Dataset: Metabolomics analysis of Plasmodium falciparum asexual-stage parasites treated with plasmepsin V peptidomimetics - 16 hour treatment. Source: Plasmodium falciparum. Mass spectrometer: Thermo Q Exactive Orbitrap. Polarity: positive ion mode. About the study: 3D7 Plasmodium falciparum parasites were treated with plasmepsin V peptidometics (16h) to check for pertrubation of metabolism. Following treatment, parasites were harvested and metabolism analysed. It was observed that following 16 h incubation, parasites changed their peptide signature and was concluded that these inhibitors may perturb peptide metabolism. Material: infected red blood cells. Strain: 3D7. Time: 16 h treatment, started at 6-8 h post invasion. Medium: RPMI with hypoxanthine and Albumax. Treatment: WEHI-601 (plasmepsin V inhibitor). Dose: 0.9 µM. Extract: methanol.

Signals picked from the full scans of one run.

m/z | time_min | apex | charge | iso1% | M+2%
340.339 | 16.50 | 7.6e4 | - | - | -
640.697 | 16.50 | 6.6e4 | - | - | -
227.219 | 16.50 | 4.5e4 | - | - | -
453.467 | 16.50 | 4.5e4 | - | - | -
664.643 | 16.50 | 3.5e4 | - | - | -
878.564 | 16.50 | 3.5e4 | - | - | -
545.709 | 16.50 | 3.4e4 | - | - | -
564.689 | 16.50 | 3.2e4 | - | - | -
676.657 | 16.51 | 7.6e4 | 1 | 40 | -
462.349 | 16.51 | 4.9e4 | - | - | -
132.077 | 16.53 | 2.0e5 | - | - | -
413.790 | 16.53 | 6.6e4 | - | - | -
478.741 | 16.53 | 3.8e4 | - | - | -
816.577 | 16.53 | 3.7e4 | - | - | -
752.584 | 16.55 | 4.4e4 | - | - | -
476.743 | 16.56 | 7.5e4 | - | - | -
514.708 | 16.56 | 3.2e4 | - | - | -
512.720 | 16.58 | 6.8e4 | - | - | -
840.608 | 16.58 | 4.3e4 | - | - | -
605.018 | 16.60 | 6.7e4 | - | - | -
370.753 | 16.60 | 4.6e4 | - | - | -
329.096 | 16.60 | 3.5e4 | - | - | -
584.089 | 16.61 | 1.5e5 | 1 | 25 | -
139.018 | 16.61 | 3.4e4 | - | - | -
340.830 | 16.63 | 5.8e4 | - | - | -
327.008 | 16.63 | 5.2e4 | - | - | -
498.401 | 16.63 | 4.4e4 | - | - | -
212.129 | 16.63 | 4.0e4 | - | - | -
227.212 | 16.63 | 3.3e4 | - | - | -
132.077 | 16.65 | 1.5e5 | - | - | -
405.009 | 16.65 | 5.0e4 | - | - | -
342.265 | 16.65 | 4.2e4 | - | - | -
452.700 | 16.65 | 3.5e4 | - | - | -
183.065 | 16.65 | 3.5e4 | - | - | -
212.116 | 16.66 | 4.0e4 | - | - | -
453.410 | 16.68 | 5.8e4 | - | - | -
453.238 | 16.68 | 4.7e4 | - | - | -
340.293 | 16.68 | 4.7e4 | - | - | -
227.137 | 16.68 | 4.2e4 | - | - | -
212.060 | 16.68 | 3.9e4 | - | - | -
838.610 | 16.71 | 5.3e4 | - | - | -
414.738 | 16.71 | 4.5e4 | - | - | -
642.973 | 16.71 | 3.6e4 | - | - | -
484.717 | 16.73 | 3.3e4 | - | - | -
227.130 | 16.78 | 3.2e4 | - | - | -
227.199 | 16.79 | 5.4e4 | - | - | -
370.753 | 16.79 | 3.6e4 | - | - | -
462.850 | 16.79 | 3.3e4 | - | - | -
452.359 | 16.81 | 4.4e4 | - | - | -
744.082 | 16.83 | 1.1e5 | 1 | 37 | -
290.800 | 16.83 | 3.4e4 | - | - | -
372.544 | 16.84 | 2.0e5 | 2 | 23 | -
130.966 | 16.84 | 4.2e4 | - | - | -
193.143 | 16.84 | 3.3e4 | - | - | -
298.813 | 16.88 | 5.1e4 | - | - | -
340.176 | 16.88 | 4.1e4 | - | - | -
106.086 | 16.88 | 3.3e4 | - | - | -
279.686 | 16.89 | 1.9e5 | 2 | 40 | -
340.326 | 16.89 | 4.6e4 | - | - | -
278.063 | 16.93 | 6.1e4 | - | - | -
337.171 | 16.93 | 5.4e4 | - | - | -
340.717 | 16.93 | 4.5e4 | - | - | -
132.102 | 16.93 | 4.2e4 | - | - | -
298.993 | 16.94 | 7.7e4 | - | - | -
261.037 | 16.94 | 5.9e4 | - | - | -
622.726 | 16.94 | 4.1e4 | - | - | -
336.948 | 16.96 | 5.6e4 | - | - | -
88.076 | 16.96 | 4.5e4 | - | - | -
484.275 | 16.96 | 3.9e4 | - | - | -
183.065 | 16.98 | 3.7e4 | - | - | -
332.788 | 16.99 | 5.6e4 | - | - | -
227.152 | 17.03 | 5.7e4 | - | - | -
342.265 | 17.03 | 4.5e4 | - | - | -
203.052 | 17.04 | 5.3e4 | - | - | -
176.894 | 17.04 | 4.6e4 | - | - | -
334.788 | 17.04 | 3.7e4 | - | - | -
450.717 | 17.04 | 3.4e4 | - | - | -
143.154 | 17.06 | 3.6e4 | - | - | -
324.776 | 17.09 | 3.7e4 | - | - | -
216.868 | 17.11 | 5.7e4 | - | - | -
100.112 | 17.13 | 1.0e5 | - | - | -
250.843 | 17.13 | 7.0e4 | - | - | -
374.155 | 17.13 | 6.6e4 | - | - | -
230.853 | 17.13 | 4.6e4 | - | - | -
351.250 | 17.13 | 4.0e4 | - | - | -
194.877 | 17.14 | 8.1e4 | - | - | -
340.328 | 17.14 | 6.7e4 | - | - | -
340.203 | 17.14 | 6.3e4 | - | - | -
227.199 | 17.14 | 5.8e4 | - | - | -
340.179 | 17.14 | 5.6e4 | - | - | -
195.065 | 17.14 | 4.9e4 | - | - | -
302.565 | 17.14 | 4.7e4 | - | - | -
212.128 | 17.14 | 4.6e4 | - | - | -
236.181 | 17.14 | 3.4e4 | - | - | -
340.191 | 17.16 | 7.2e4 | - | - | -
227.138 | 17.16 | 3.9e4 | - | - | -
265.180 | 17.16 | 3.4e4 | - | - | -
160.901 | 17.18 | 1.3e5 | - | - | -
412.795 | 17.18 | 4.7e4 | - | - | -
340.314 | 17.18 | 4.4e4 | - | - | -
